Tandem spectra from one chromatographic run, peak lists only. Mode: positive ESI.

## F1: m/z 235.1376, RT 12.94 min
ProductMz | 105.051 | 117.040 | 119.090 | 131.081 | 133.059 | 135.077 | 138.986 | 144.019 | 147.051 | 151.021 | 153.025 | 157.065 | 159.086 | 161.011 | 161.988 | 165.066 | 175.032 | 176.070 | 179.035 | 185.001 | 189.038 | 190.126 | 191.106 | 193.110 | 203.016 | 204.995 | 207.078 | 217.079
INTENSITY | 7 | 4 | 8 | 24 | 6 | 7 | 20 | 5 | 48 | 9 | 4 | 27 | 100 | 9 | 4 | 6 | 59 | 37 | 21 | 41 | 93 | 4 | 76 | 16 | 72 | 4 | 26 | 32

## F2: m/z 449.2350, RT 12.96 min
ProductMz | 166.070 | 189.974 | 230.001 | 325.095 | 333.087 | 337.127 | 349.023 | 349.168 | 373.209 | 377.144 | 389.229 | 393.276 | 401.209 | 402.209 | 403.084 | 404.164 | 405.101 | 411.273 | 412.236 | 413.127 | 417.161 | 418.178 | 419.135 | 429.293 | 430.321 | 431.199 | 432.134 | 433.175
INTENSITY | 8 | 17 | 12 | 10 | 9 | 12 | 20 | 8 | 9 | 20 | 10 | 21 | 8 | 10 | 12 | 8 | 7 | 42 | 19 | 10 | 100 | 33 | 10 | 73 | 13 | 21 | 48 | 40

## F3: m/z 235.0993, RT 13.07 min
ProductMz | 105.044 | 117.004 | 119.031 | 131.078 | 133.106 | 135.023 | 139.000 | 140.992 | 144.082 | 147.069 | 149.090 | 151.108 | 157.098 | 159.069 | 161.019 | 165.017 | 175.052 | 176.046 | 179.076 | 185.034 | 189.028 | 191.060 | 193.069 | 201.913 | 203.058 | 205.033 | 207.004 | 217.064
INTENSITY | 6 | 13 | 9 | 28 | 7 | 8 | 23 | 5 | 9 | 39 | 5 | 12 | 36 | 94 | 18 | 11 | 77 | 38 | 14 | 50 | 94 | 100 | 25 | 5 | 67 | 9 | 25 | 30

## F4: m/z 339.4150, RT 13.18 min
ProductMz | 135.117 | 143.073 | 149.077 | 153.046 | 157.121 | 167.066 | 171.087 | 177.159 | 181.154 | 185.131 | 191.112 | 195.116 | 199.085 | 209.156 | 213.145 | 219.142 | 223.184 | 227.180 | 237.193 | 241.166 | 251.190 | 255.152 | 269.199 | 283.173 | 303.230 | 304.244 | 321.251 | 322.227
INTENSITY | 4 | 2 | 5 | 5 | 4 | 4 | 5 | 4 | 3 | 5 | 6 | 3 | 5 | 4 | 7 | 3 | 4 | 7 | 5 | 7 | 3 | 8 | 8 | 3 | 29 | 9 | 100 | 22

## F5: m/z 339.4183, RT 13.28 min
ProductMz | 127.929 | 135.077 | 167.118 | 173.928 | 179.113 | 181.107 | 185.066 | 191.029 | 197.048 | 199.037 | 209.072 | 213.990 | 219.206 | 223.204 | 227.135 | 233.043 | 237.124 | 241.152 | 255.174 | 265.188 | 269.198 | 283.217 | 293.147 | 303.257 | 304.232 | 307.053 | 321.251 | 322.142
INTENSITY | 7 | 5 | 5 | 5 | 9 | 5 | 5 | 7 | 4 | 4 | 4 | 5 | 5 | 14 | 10 | 7 | 5 | 11 | 11 | 4 | 13 | 13 | 4 | 47 | 4 | 4 | 100 | 11

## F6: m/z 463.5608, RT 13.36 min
ProductMz | 151.140 | 210.109 | 229.147 | 252.960 | 253.148 | 291.022 | 325.054 | 329.073 | 353.272 | 355.157 | 356.134 | 357.155 | 418.328 | 419.250 | 430.168 | 433.084 | 437.355 | 445.193 | 446.249 | 447.207
INTENSITY | 4 | 5 | 2 | 2 | 2 | 2 | 3 | 2 | 3 | 100 | 24 | 2 | 2 | 2 | 4 | 3 | 3 | 14 | 5 | 6

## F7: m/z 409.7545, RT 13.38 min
ProductMz | 125.075 | 189.959 | 205.094 | 211.086 | 213.014 | 225.131 | 227.110 | 243.175 | 249.075 | 250.224 | 265.092 | 267.016 | 283.171 | 285.052 | 299.053 | 305.192 | 321.119 | 339.166 | 341.256 | 349.023 | 351.203 | 353.253 | 373.179 | 376.188 | 383.201 | 391.213 | 392.250 | 393.221
INTENSITY | 16 | 28 | 15 | 14 | 16 | 16 | 34 | 14 | 50 | 18 | 54 | 54 | 26 | 16 | 14 | 18 | 18 | 19 | 28 | 23 | 23 | 66 | 23 | 14 | 23 | 31 | 48 | 100

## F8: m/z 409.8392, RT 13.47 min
ProductMz | 125.102 | 173.025 | 215.114 | 223.077 | 229.053 | 241.124 | 242.997 | 249.031 | 265.140 | 267.071 | 269.196 | 279.175 | 281.204 | 283.066 | 284.048 | 285.108 | 297.194 | 299.005 | 321.119 | 323.181 | 350.232 | 351.217 | 374.344 | 381.210 | 390.185 | 391.170 | 392.300 | 393.297
INTENSITY | 33 | 16 | 16 | 13 | 11 | 13 | 14 | 29 | 29 | 64 | 23 | 12 | 26 | 29 | 16 | 28 | 12 | 15 | 25 | 14 | 22 | 13 | 21 | 20 | 19 | 88 | 64 | 100

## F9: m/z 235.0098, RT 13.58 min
ProductMz | 117.067 | 119.043 | 131.048 | 133.105 | 134.992 | 138.990 | 140.988 | 144.053 | 147.029 | 149.038 | 151.057 | 157.047 | 159.084 | 161.123 | 162.090 | 175.044 | 176.063 | 178.989 | 185.001 | 189.061 | 190.063 | 191.091 | 193.037 | 202.025 | 203.013 | 204.999 | 207.056 | 217.036
INTENSITY | 5 | 9 | 26 | 9 | 5 | 16 | 10 | 12 | 32 | 5 | 8 | 49 | 98 | 11 | 5 | 62 | 40 | 12 | 40 | 100 | 6 | 92 | 19 | 14 | 55 | 5 | 21 | 23

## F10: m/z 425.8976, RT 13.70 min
ProductMz | 185.064 | 239.192 | 241.138 | 245.121 | 255.051 | 267.157 | 283.101 | 284.029 | 285.021 | 291.225 | 299.131 | 301.098 | 303.175 | 311.163 | 315.086 | 355.183 | 379.265 | 380.158 | 381.301 | 383.293 | 391.159 | 391.341 | 393.126 | 397.160 | 406.337 | 407.240 | 408.218 | 409.288
INTENSITY | 8 | 14 | 10 | 10 | 22 | 21 | 30 | 8 | 10 | 8 | 7 | 26 | 7 | 14 | 11 | 8 | 12 | 8 | 14 | 17 | 13 | 7 | 8 | 9 | 11 | 100 | 38 | 53

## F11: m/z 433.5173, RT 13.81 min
ProductMz | 159.022 | 178.115 | 198.084 | 199.205 | 273.084 | 284.179 | 296.115 | 358.047 | 364.116 | 396.178 | 401.271 | 404.992 | 413.253 | 416.397 | 417.362 | 421.181
INTENSITY | 22 | 12 | 37 | 4 | 22 | 22 | 9 | 7 | 38 | 58 | 26 | 18 | 59 | 28 | 2 | 100

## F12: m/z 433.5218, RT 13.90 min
ProductMz | 136.928 | 143.048 | 157.045 | 173.116 | 176.991 | 209.038 | 256.016 | 287.084 | 291.116 | 298.235 | 304.215 | 320.252 | 321.119 | 322.272 | 372.303 | 376.463 | 386.028 | 386.847 | 388.116 | 389.240 | 391.289 | 396.454 | 400.178 | 413.307 | 414.019 | 414.270 | 414.746 | 415.330
INTENSITY | 21 | 23 | 14 | 14 | 25 | 22 | 14 | 14 | 16 | 19 | 13 | 18 | 28 | 18 | 15 | 19 | 16 | 24 | 20 | 15 | 13 | 19 | 19 | 69 | 43 | 100 | 15 | 84

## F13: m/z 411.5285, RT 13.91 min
ProductMz | 135.050 | 173.034 | 187.053 | 191.044 | 213.056 | 227.114 | 229.102 | 241.161 | 251.123 | 253.052 | 267.123 | 269.135 | 270.059 | 271.105 | 283.182 | 285.114 | 287.074 | 297.159 | 323.170 | 340.171 | 341.194 | 353.223 | 354.204 | 383.251 | 392.278 | 393.278 | 394.228 | 395.291
INTENSITY | 6 | 5 | 6 | 7 | 6 | 6 | 7 | 7 | 5 | 6 | 7 | 21 | 9 | 5 | 11 | 5 | 8 | 6 | 7 | 10 | 11 | 100 | 31 | 6 | 6 | 16 | 8 | 31

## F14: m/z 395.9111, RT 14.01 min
ProductMz | 199.085 | 209.051 | 213.101 | 237.095 | 241.098 | 251.127 | 252.060 | 253.151 | 268.120 | 269.138 | 270.129 | 271.142 | 283.153 | 293.166 | 294.145 | 297.158 | 307.196 | 311.150 | 312.176 | 313.230 | 321.238 | 325.182 | 326.154 | 335.257 | 336.113 | 337.214 | 377.252 | 378.247
INTENSITY | 4 | 4 | 6 | 7 | 10 | 25 | 5 | 6 | 7 | 53 | 9 | 15 | 5 | 28 | 7 | 7 | 25 | 100 | 21 | 4 | 4 | 21 | 5 | 9 | 4 | 6 | 89 | 37

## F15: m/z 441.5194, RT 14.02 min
ProductMz | 149.029 | 159.042 | 163.045 | 175.148 | 177.174 | 189.127 | 191.110 | 202.145 | 215.098 | 217.159 | 233.118 | 236.123 | 243.156 | 247.068 | 261.100 | 269.110 | 273.176 | 285.232 | 287.173 | 288.112 | 303.259 | 364.178 | 405.167 | 407.210 | 422.232 | 423.264 | 424.315 | 425.331
INTENSITY | 54 | 78 | 37 | 30 | 37 | 59 | 77 | 32 | 59 | 29 | 68 | 33 | 29 | 33 | 45 | 32 | 30 | 35 | 70 | 31 | 40 | 33 | 47 | 33 | 57 | 100 | 77 | 50

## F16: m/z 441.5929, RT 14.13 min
ProductMz | 149.098 | 175.071 | 187.123 | 189.122 | 199.158 | 215.224 | 227.080 | 231.213 | 235.045 | 247.069 | 255.080 | 261.101 | 271.019 | 275.135 | 285.076 | 287.160 | 299.175 | 303.172 | 337.205 | 340.209 | 395.166 | 400.336 | 407.075 | 409.298 | 422.229 | 423.210 | 424.356 | 425.307
INTENSITY | 20 | 17 | 31 | 25 | 21 | 19 | 17 | 20 | 50 | 25 | 18 | 22 | 30 | 20 | 34 | 32 | 18 | 18 | 25 | 16 | 18 | 16 | 27 | 24 | 39 | 100 | 44 | 17

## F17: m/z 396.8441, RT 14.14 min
ProductMz | 159.076 | 173.074 | 175.090 | 197.113 | 215.127 | 241.103 | 242.129 | 251.029 | 253.137 | 265.122 | 267.147 | 269.139 | 270.118 | 271.060 | 279.088 | 283.110 | 293.152 | 294.185 | 297.234 | 307.166 | 311.165 | 312.156 | 325.181 | 326.211 | 335.155 | 337.172 | 377.243 | 378.280
INTENSITY | 4 | 5 | 5 | 4 | 5 | 10 | 4 | 17 | 8 | 5 | 4 | 25 | 11 | 13 | 5 | 8 | 26 | 8 | 9 | 19 | 100 | 17 | 27 | 7 | 5 | 5 | 77 | 28

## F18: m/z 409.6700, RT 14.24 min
ProductMz | 133.046 | 136.972 | 173.006 | 189.020 | 211.014 | 217.023 | 229.043 | 230.006 | 231.057 | 239.110 | 243.012 | 257.125 | 267.096 | 269.145 | 282.036 | 283.108 | 284.088 | 285.099 | 286.113 | 297.063 | 307.191 | 311.102 | 321.171 | 325.142 | 339.170 | 340.152 | 353.145 | 391.249
INTENSITY | 5 | 3 | 4 | 16 | 3 | 4 | 7 | 3 | 4 | 3 | 4 | 7 | 10 | 3 | 3 | 27 | 10 | 100 | 16 | 5 | 3 | 4 | 6 | 7 | 28 | 11 | 3 | 7

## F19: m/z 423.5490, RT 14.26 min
ProductMz | 153.159 | 161.058 | 203.059 | 227.101 | 255.172 | 257.084 | 271.147 | 283.065 | 295.017 | 297.885 | 299.203 | 307.112 | 311.194 | 327.213 | 339.146 | 360.775 | 365.142 | 392.158 | 392.375 | 393.265 | 395.104 | 395.322 | 403.897 | 404.264 | 404.868 | 405.118 | 406.279 | 407.204
INTENSITY | 66 | 35 | 39 | 68 | 39 | 41 | 44 | 58 | 49 | 33 | 41 | 46 | 57 | 45 | 46 | 31 | 58 | 44 | 49 | 83 | 35 | 31 | 36 | 34 | 54 | 72 | 100 | 54

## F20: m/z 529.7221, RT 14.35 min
ProductMz | 174.052 | 179.082 | 207.033 | 233.047 | 246.061 | 251.052 | 257.015 | 273.035 | 274.038 | 274.975 | 314.673 | 364.366 | 395.116 | 409.369 | 413.982 | 469.260 | 511.271 | 511.821 | 512.261 | 513.182 | 513.387
INTENSITY | 4 | 8 | 6 | 16 | 2 | 63 | 3 | 100 | 6 | 2 | 2 | 2 | 2 | 4 | 3 | 3 | 10 | 4 | 3 | 21 | 3

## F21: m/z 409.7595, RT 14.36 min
ProductMz | 133.111 | 135.078 | 147.098 | 189.048 | 203.115 | 229.076 | 257.140 | 261.229 | 266.148 | 267.096 | 269.152 | 283.082 | 284.119 | 285.077 | 286.042 | 297.090 | 307.057 | 311.137 | 321.133 | 325.105 | 339.081 | 340.194 | 367.218 | 381.190 | 383.208 | 391.272 | 392.250 | 393.227
INTENSITY | 10 | 10 | 7 | 18 | 10 | 8 | 10 | 6 | 6 | 12 | 8 | 33 | 18 | 100 | 16 | 6 | 7 | 12 | 9 | 7 | 25 | 10 | 27 | 6 | 7 | 13 | 9 | 42

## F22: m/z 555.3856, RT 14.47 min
ProductMz | 160.959 | 255.053 | 257.116 | 270.217 | 273.042 | 273.989 | 276.054 | 283.206 | 284.162 | 298.192 | 311.176 | 315.112 | 327.111 | 371.098 | 385.121 | 389.116 | 427.312 | 427.742 | 455.245 | 459.053 | 477.317 | 478.354 | 509.244 | 511.397 | 521.167 | 533.147 | 537.185 | 537.480
INTENSITY | 4 | 4 | 8 | 9 | 100 | 17 | 6 | 13 | 7 | 14 | 17 | 8 | 4 | 4 | 5 | 6 | 5 | 7 | 3 | 3 | 4 | 11 | 10 | 4 | 6 | 3 | 10 | 4

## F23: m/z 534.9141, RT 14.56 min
ProductMz | 163.085 | 173.042 | 174.052 | 177.075 | 189.032 | 190.989 | 195.049 | 205.096 | 208.013 | 233.044 | 234.029 | 251.014 | 252.021 | 253.039 | 255.014 | 363.178 | 392.054 | 406.046 | 461.254 | 465.366 | 466.991 | 489.173 | 490.265 | 513.991 | 514.889 | 515.345 | 516.230 | 517.291
INTENSITY | 5 | 10 | 3 | 6 | 4 | 4 | 9 | 11 | 5 | 84 | 4 | 100 | 18 | 6 | 58 | 4 | 3 | 4 | 4 | 4 | 3 | 11 | 5 | 3 | 5 | 11 | 6 | 8

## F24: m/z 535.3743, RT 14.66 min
ProductMz | 193.053 | 206.115 | 232.987 | 251.083 | 252.057 | 254.989 | 256.004 | 299.154 | 489.372 | 490.344 | 491.209 | 493.353 | 515.337 | 515.801 | 517.291 | 518.283 | 519.225 | 524.772
INTENSITY | 2 | 2 | 10 | 10 | 4 | 100 | 17 | 3 | 2 | 3 | 5 | 4 | 2 | 2 | 3 | 3 | 2 | 2

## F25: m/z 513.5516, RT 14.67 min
ProductMz | 173.055 | 183.115 | 189.006 | 201.009 | 205.043 | 206.059 | 208.991 | 231.959 | 233.035 | 234.048 | 235.055 | 251.073 | 253.045 | 257.085 | 266.022 | 282.897 | 339.205 | 384.960 | 397.303 | 424.242 | 471.212 | 479.294 | 494.958 | 495.301 | 496.309 | 497.298 | 504.709
INTENSITY | 2 | 2 | 5 | 3 | 12 | 4 | 3 | 2 | 100 | 14 | 3 | 3 | 3 | 2 | 2 | 2 | 5 | 2 | 2 | 2 | 2 | 13 | 3 | 11 | 3 | 14 | 2

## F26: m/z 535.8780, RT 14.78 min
ProductMz | 157.978 | 189.076 | 205.014 | 233.033 | 234.053 | 255.011 | 255.988 | 256.968 | 270.280 | 281.022 | 292.835 | 293.679 | 298.022 | 320.209 | 375.283 | 385.022 | 389.272 | 410.053 | 460.335 | 491.306 | 516.381 | 517.397
INTENSITY | 3 | 2 | 3 | 26 | 8 | 100 | 14 | 5 | 2 | 2 | 2 | 3 | 3 | 2 | 3 | 4 | 2 | 3 | 2 | 2 | 4 | 4

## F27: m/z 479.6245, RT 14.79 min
ProductMz | 162.053 | 196.996 | 198.057 | 223.123 | 239.905 | 249.147 | 264.178 | 269.037 | 272.178 | 319.026 | 337.178 | 355.052 | 361.043 | 366.261 | 385.060 | 402.124 | 419.275 | 420.241 | 421.424 | 436.210 | 439.368 | 446.084 | 447.165 | 452.354 | 460.097 | 460.387 | 461.362 | 462.460
INTENSITY | 4 | 100 | 11 | 7 | 5 | 4 | 5 | 10 | 5 | 4 | 6 | 13 | 6 | 6 | 5 | 4 | 4 | 6 | 6 | 5 | 6 | 5 | 5 | 4 | 11 | 6 | 9 | 5

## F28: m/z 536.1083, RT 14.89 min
ProductMz | 190.985 | 233.027 | 233.988 | 250.981 | 252.168 | 255.027 | 256.017 | 257.007 | 258.056 | 293.207 | 297.201 | 303.118 | 315.062 | 319.152 | 341.040 | 353.188 | 374.202 | 403.203 | 406.241 | 416.233 | 423.169 | 432.192 | 433.257 | 489.222 | 490.930 | 521.410 | 527.111 | 532.269
INTENSITY | 5 | 30 | 7 | 9 | 14 | 100 | 9 | 83 | 14 | 7 | 21 | 5 | 5 | 7 | 6 | 5 | 20 | 5 | 5 | 7 | 6 | 6 | 7 | 20 | 7 | 6 | 16 | 6

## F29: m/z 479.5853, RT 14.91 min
ProductMz | 197.062 | 198.006 | 263.099 | 269.116 | 312.016 | 337.239 | 350.263 | 352.148 | 355.244 | 392.147 | 393.250 | 414.084 | 434.310 | 435.282 | 439.103 | 447.205 | 448.249 | 449.334 | 451.260 | 453.135 | 460.033 | 460.365 | 461.018 | 461.253 | 462.309 | 463.265 | 464.029 | 469.873
INTENSITY | 100 | 12 | 12 | 9 | 16 | 10 | 12 | 11 | 31 | 11 | 10 | 13 | 10 | 12 | 13 | 28 | 49 | 13 | 31 | 14 | 16 | 16 | 11 | 26 | 25 | 30 | 12 | 12

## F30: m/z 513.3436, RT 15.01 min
ProductMz | 175.053 | 206.013 | 209.043 | 213.208 | 233.211 | 235.168 | 255.001 | 260.116 | 318.991 | 319.246 | 323.208 | 327.044 | 330.027 | 341.991 | 363.209 | 374.991 | 384.022 | 389.166 | 455.147 | 466.335 | 468.219 | 477.196 | 493.241 | 496.213 | 496.409 | 497.152 | 498.366 | 511.310
INTENSITY | 15 | 18 | 35 | 22 | 18 | 43 | 100 | 36 | 24 | 32 | 73 | 17 | 50 | 14 | 23 | 16 | 15 | 23 | 28 | 17 | 27 | 21 | 13 | 51 | 19 | 21 | 16 | 64

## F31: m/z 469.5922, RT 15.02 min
ProductMz | 143.084 | 152.053 | 187.959 | 191.053 | 202.053 | 212.240 | 235.178 | 245.928 | 270.182 | 271.220 | 303.085 | 313.084 | 345.209 | 350.240 | 365.178 | 379.177 | 382.865 | 393.223 | 408.428 | 425.232 | 433.227 | 434.303 | 436.429 | 445.337 | 448.491 | 451.897 | 452.322 | 462.251
INTENSITY | 6 | 9 | 5 | 3 | 13 | 8 | 7 | 9 | 100 | 17 | 6 | 7 | 6 | 9 | 5 | 5 | 5 | 6 | 5 | 13 | 7 | 3 | 5 | 5 | 10 | 7 | 12 | 4

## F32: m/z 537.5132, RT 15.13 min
ProductMz | 197.064 | 213.042 | 233.042 | 234.038 | 251.055 | 251.970 | 255.057 | 256.075 | 284.240 | 298.297 | 490.133 | 491.148 | 491.339 | 517.318 | 518.276 | 519.287
INTENSITY | 16 | 7 | 8 | 2 | 29 | 4 | 100 | 11 | 6 | 9 | 3 | 3 | 4 | 5 | 2 | 3

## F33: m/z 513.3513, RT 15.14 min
ProductMz | 145.156 | 146.992 | 163.112 | 173.069 | 174.086 | 190.990 | 201.035 | 205.048 | 233.033 | 233.995 | 251.127 | 255.001 | 256.070 | 284.298 | 293.099 | 327.111 | 332.928 | 372.033 | 384.741 | 439.330 | 469.159 | 477.242 | 493.178 | 494.322 | 495.314 | 496.206 | 497.253 | 511.262
INTENSITY | 10 | 3 | 6 | 12 | 7 | 9 | 8 | 11 | 100 | 7 | 5 | 73 | 10 | 3 | 3 | 4 | 3 | 4 | 4 | 3 | 3 | 12 | 4 | 6 | 4 | 13 | 5 | 6

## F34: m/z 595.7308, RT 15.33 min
ProductMz | 213.075 | 255.065 | 256.100 | 271.061 | 313.161 | 314.133 | 315.102
INTENSITY | 2 | 33 | 3 | 18 | 100 | 14 | 2

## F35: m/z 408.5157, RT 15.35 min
ProductMz | 195.009 | 198.104 | 213.173 | 226.132 | 229.120 | 240.044 | 268.129 | 269.121 | 281.117 | 283.090 | 284.114 | 294.225 | 308.117 | 322.169 | 338.252 | 350.213 | 351.156 | 351.309 | 364.195 | 364.409 | 365.195 | 366.268 | 367.201 | 380.253 | 381.205 | 389.237 | 390.219 | 391.252
INTENSITY | 16 | 6 | 9 | 36 | 6 | 36 | 33 | 12 | 10 | 15 | 10 | 6 | 13 | 14 | 9 | 100 | 22 | 12 | 25 | 6 | 19 | 91 | 30 | 40 | 7 | 8 | 25 | 46

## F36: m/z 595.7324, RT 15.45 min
ProductMz | 255.084 | 256.071 | 271.100 | 272.126 | 313.127 | 314.119 | 315.097 | 576.302
INTENSITY | 27 | 4 | 16 | 3 | 100 | 18 | 3 | 2

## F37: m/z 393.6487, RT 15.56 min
ProductMz | 171.058 | 173.065 | 195.042 | 199.084 | 211.098 | 213.077 | 215.128 | 225.113 | 227.161 | 239.137 | 241.151 | 249.139 | 251.105 | 253.139 | 265.218 | 267.142 | 268.109 | 269.111 | 270.127 | 281.147 | 283.167 | 291.105 | 309.154 | 335.191 | 336.206 | 375.246 | 376.247
INTENSITY | 3 | 4 | 2 | 7 | 6 | 4 | 3 | 2 | 2 | 2 | 2 | 3 | 5 | 5 | 3 | 19 | 100 | 39 | 7 | 2 | 3 | 3 | 5 | 10 | 4 | 6 | 2

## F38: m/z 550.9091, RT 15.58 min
ProductMz | 237.102 | 255.081 | 284.209 | 295.153 | 296.211 | 296.984 | 297.190 | 298.329 | 393.298 | 394.284 | 425.106 | 435.254 | 459.269 | 466.172 | 489.178 | 493.345 | 505.219 | 507.259 | 507.487 | 517.169 | 520.996 | 529.428 | 531.435 | 532.158 | 533.379 | 534.308 | 541.055 | 541.588
INTENSITY | 2 | 3 | 2 | 4 | 2 | 8 | 4 | 100 | 4 | 2 | 2 | 5 | 3 | 3 | 2 | 28 | 3 | 6 | 3 | 3 | 3 | 3 | 7 | 3 | 5 | 6 | 2 | 3

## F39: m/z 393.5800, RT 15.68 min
ProductMz | 171.021 | 184.992 | 197.061 | 199.066 | 200.068 | 211.060 | 213.127 | 215.101 | 225.026 | 227.071 | 235.029 | 241.018 | 249.089 | 251.124 | 253.101 | 265.172 | 267.111 | 268.111 | 269.131 | 270.126 | 283.191 | 291.085 | 305.171 | 309.167 | 323.152 | 335.185 | 336.261 | 375.206
INTENSITY | 3 | 3 | 2 | 8 | 2 | 8 | 3 | 4 | 3 | 2 | 2 | 2 | 3 | 9 | 6 | 3 | 22 | 100 | 43 | 6 | 3 | 4 | 2 | 9 | 3 | 13 | 5 | 4

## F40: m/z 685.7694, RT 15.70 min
ProductMz | 214.835 | 252.244 | 315.990 | 335.116 | 399.081 | 416.507 | 429.147 | 492.211 | 499.086 | 558.117 | 565.210 | 599.175 | 603.241 | 618.240 | 629.115 | 640.243 | 640.356 | 642.772 | 651.430 | 658.397 | 663.366 | 664.271 | 666.367 | 667.398 | 668.430 | 669.153 | 680.835 | 681.584
INTENSITY | 60 | 18 | 31 | 21 | 22 | 59 | 25 | 44 | 33 | 31 | 23 | 35 | 27 | 31 | 31 | 100 | 31 | 53 | 39 | 94 | 54 | 17 | 57 | 30 | 72 | 28 | 30 | 22

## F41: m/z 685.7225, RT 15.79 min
ProductMz | 196.054 | 256.959 | 282.116 | 347.085 | 372.241 | 428.148 | 429.209 | 429.913 | 445.301 | 512.749 | 515.287 | 528.178 | 558.178 | 572.272 | 610.085 | 612.246 | 613.321 | 627.272 | 640.357 | 640.666 | 647.397 | 649.178 | 657.272 | 658.147 | 666.536 | 668.430 | 669.403 | 670.428
INTENSITY | 25 | 20 | 24 | 21 | 21 | 21 | 76 | 33 | 73 | 47 | 51 | 25 | 19 | 16 | 17 | 20 | 24 | 14 | 94 | 17 | 30 | 30 | 20 | 23 | 100 | 32 | 17 | 21

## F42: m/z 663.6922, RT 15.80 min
ProductMz | 336.090 | 429.928 | 449.230 | 450.182 | 495.216 | 496.204 | 496.824 | 497.152 | 543.281 | 549.227 | 551.245 | 552.240 | 553.136 | 607.293 | 608.249 | 609.280 | 645.241
INTENSITY | 14 | 3 | 8 | 4 | 23 | 16 | 3 | 3 | 2 | 21 | 92 | 37 | 7 | 100 | 29 | 4 | 2

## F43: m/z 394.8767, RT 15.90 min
ProductMz | 131.036 | 145.052 | 157.059 | 173.070 | 187.119 | 189.091 | 197.140 | 199.171 | 211.042 | 213.126 | 214.189 | 243.140 | 251.090 | 253.138 | 267.097 | 268.127 | 269.127 | 270.088 | 271.127 | 293.091 | 299.187 | 311.130 | 313.212 | 335.199 | 337.186 | 338.201 | 377.275 | 378.286
INTENSITY | 9 | 9 | 8 | 6 | 32 | 7 | 6 | 4 | 6 | 29 | 4 | 8 | 8 | 11 | 10 | 45 | 13 | 6 | 5 | 6 | 9 | 16 | 22 | 7 | 100 | 32 | 19 | 6

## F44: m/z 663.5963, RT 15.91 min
ProductMz | 218.110 | 256.991 | 336.115 | 337.132 | 338.067 | 354.101 | 355.119 | 384.334 | 431.301 | 449.205 | 450.236 | 451.128 | 490.233 | 495.166 | 496.202 | 497.186 | 535.141 | 549.223 | 550.218 | 551.241 | 551.737 | 552.229 | 553.266 | 607.294 | 608.282 | 609.266 | 618.139 | 641.647
INTENSITY | 6 | 3 | 58 | 7 | 2 | 5 | 2 | 2 | 14 | 18 | 3 | 2 | 2 | 24 | 20 | 3 | 3 | 67 | 23 | 88 | 2 | 39 | 6 | 100 | 28 | 4 | 2 | 2

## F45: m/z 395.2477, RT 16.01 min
ProductMz | 173.076 | 185.092 | 187.112 | 197.102 | 199.026 | 211.113 | 213.133 | 215.110 | 227.092 | 241.081 | 251.114 | 253.118 | 267.127 | 268.117 | 269.150 | 270.149 | 271.125 | 293.161 | 307.193 | 311.161 | 312.166 | 313.200 | 325.193 | 335.190 | 337.214 | 338.210 | 377.262 | 378.258
INTENSITY | 28 | 10 | 14 | 10 | 14 | 16 | 14 | 11 | 17 | 20 | 31 | 18 | 12 | 26 | 61 | 14 | 10 | 46 | 20 | 89 | 19 | 9 | 14 | 11 | 47 | 9 | 100 | 24

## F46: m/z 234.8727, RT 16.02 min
ProductMz | 117.030 | 119.056 | 131.051 | 132.967 | 135.130 | 138.964 | 144.040 | 147.067 | 149.089 | 151.067 | 157.035 | 159.058 | 159.989 | 161.046 | 165.053 | 174.012 | 175.061 | 176.076 | 179.044 | 185.030 | 189.043 | 191.085 | 193.101 | 201.990 | 203.020 | 204.971 | 207.082 | 217.050
INTENSITY | 8 | 14 | 21 | 6 | 5 | 12 | 7 | 34 | 6 | 10 | 31 | 100 | 6 | 16 | 9 | 6 | 65 | 54 | 13 | 43 | 98 | 79 | 18 | 5 | 56 | 6 | 32 | 17

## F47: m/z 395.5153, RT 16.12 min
ProductMz | 135.054 | 145.055 | 173.058 | 177.067 | 213.115 | 215.048 | 217.059 | 219.198 | 227.157 | 229.077 | 241.086 | 243.140 | 251.066 | 253.107 | 255.079 | 269.118 | 270.094 | 271.137 | 283.266 | 293.151 | 297.212 | 307.160 | 311.159 | 312.143 | 325.193 | 337.211 | 377.208 | 378.240
INTENSITY | 5 | 5 | 6 | 7 | 4 | 9 | 7 | 4 | 4 | 10 | 6 | 8 | 8 | 6 | 7 | 100 | 19 | 19 | 5 | 5 | 5 | 5 | 20 | 6 | 9 | 14 | 21 | 10

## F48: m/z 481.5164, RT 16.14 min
ProductMz | 226.202 | 325.152 | 326.100 | 355.174 | 356.170 | 411.025 | 453.238 | 465.304
INTENSITY | 3 | 12 | 3 | 100 | 17 | 2 | 3 | 3

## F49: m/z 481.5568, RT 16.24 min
ProductMz | 226.168 | 238.980 | 272.294 | 283.067 | 284.100 | 325.189 | 326.126 | 354.299 | 355.164 | 356.148 | 357.169 | 450.162 | 453.201 | 454.252 | 462.337 | 463.151 | 465.223 | 466.224
INTENSITY | 5 | 4 | 3 | 12 | 4 | 17 | 2 | 2 | 100 | 18 | 2 | 2 | 9 | 6 | 4 | 5 | 9 | 2

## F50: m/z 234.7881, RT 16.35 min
ProductMz | 104.995 | 117.036 | 119.031 | 131.098 | 133.063 | 135.015 | 138.999 | 141.013 | 144.024 | 147.106 | 151.031 | 157.054 | 159.068 | 161.121 | 165.006 | 174.128 | 175.079 | 176.122 | 179.024 | 185.022 | 189.058 | 191.061 | 193.050 | 202.006 | 203.039 | 205.027 | 207.067 | 217.027
INTENSITY | 5 | 5 | 11 | 18 | 9 | 5 | 25 | 6 | 6 | 26 | 22 | 26 | 100 | 14 | 7 | 4 | 65 | 25 | 7 | 29 | 93 | 64 | 13 | 4 | 57 | 10 | 27 | 12

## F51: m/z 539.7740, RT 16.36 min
ProductMz | 173.054 | 205.123 | 233.043 | 234.041 | 234.772 | 254.994 | 256.070 | 283.261 | 294.941 | 298.192 | 311.203 | 327.089 | 361.209 | 436.291 | 441.152 | 477.204 | 479.157 | 505.425 | 510.161 | 518.960 | 521.335 | 522.472 | 529.330 | 535.352
INTENSITY | 2 | 3 | 21 | 4 | 2 | 100 | 15 | 5 | 3 | 2 | 5 | 5 | 2 | 2 | 3 | 3 | 2 | 2 | 2 | 2 | 6 | 5 | 3 | 2

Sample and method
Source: Fungi
Instrument: amaZon X
Preparation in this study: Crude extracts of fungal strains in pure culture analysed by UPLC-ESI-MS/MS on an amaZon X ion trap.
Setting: root endosphere isolate
Material: crude extract of pure fungal culture
Method: UPLC-ESI-MS/MS, amaZon X
Study: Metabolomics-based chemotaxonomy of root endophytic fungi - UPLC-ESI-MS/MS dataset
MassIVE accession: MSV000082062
